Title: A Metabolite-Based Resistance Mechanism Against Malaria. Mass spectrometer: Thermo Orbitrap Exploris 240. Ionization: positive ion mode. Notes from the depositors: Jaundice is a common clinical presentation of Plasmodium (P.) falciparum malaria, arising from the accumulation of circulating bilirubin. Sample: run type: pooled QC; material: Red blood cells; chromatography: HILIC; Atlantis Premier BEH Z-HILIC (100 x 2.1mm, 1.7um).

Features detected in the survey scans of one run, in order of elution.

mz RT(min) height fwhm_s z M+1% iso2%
482.405 8.22 5.3e4 31 1 30 -
118.122 8.22 5.1e4 29 - - -
158.165 8.22 3.8e4 30 - - -
144.957 8.23 1.0e5 30 - - -
198.110 8.23 9.2e4 6 - - -
117.138 8.23 7.6e4 31 - - -
210.196 8.23 6.5e4 32 - - -
394.352 8.23 5.7e4 31 - - -
186.981 8.25 2.5e5 30 1 8 15
173.078 8.25 7.6e4 13 - - -
225.126 8.25 5.9e4 31 - - -
240.180 8.25 5.4e4 19 - - -
140.996 8.25 5.2e4 27 - - -
186.986 8.25 4.9e4 29 - - -
424.363 8.25 4.8e4 32 - - -
226.012 8.25 4.4e4 27 - - -
143.959 8.25 4.1e4 30 - - -
186.221 8.25 4.0e4 32 - - -
115.123 8.26 3.4e5 31 1 7 -
184.181 8.26 1.5e5 32 - - -
100.112 8.26 1.4e5 32 - - -
217.104 8.26 9.8e4 17 - - -
287.080 8.26 6.5e4 32 - - -
374.301 8.26 6.4e4 18 - - -
159.149 8.26 5.9e4 29 - - -
156.149 8.26 5.6e4 27 - - -
131.162 8.26 4.4e4 32 - - -
309.227 8.26 4.0e4 31 - - -
432.280 8.26 3.7e4 32 - - -
75.100 8.28 2.8e5 32 - - -
239.149 8.28 2.7e5 30 - - -
195.123 8.28 2.6e5 30 1 9 -
375.321 8.28 1.8e5 3 - - -
90.091 8.28 1.4e5 39 - - -
182.165 8.28 1.3e5 32 - - -
256.175 8.28 1.2e5 27 - - -
112.896 8.28 1.2e5 5 - - -
114.091 8.28 1.2e5 32 - - -
228.196 8.28 1.1e5 6 - - -
172.133 8.28 1.1e5 31 - - -
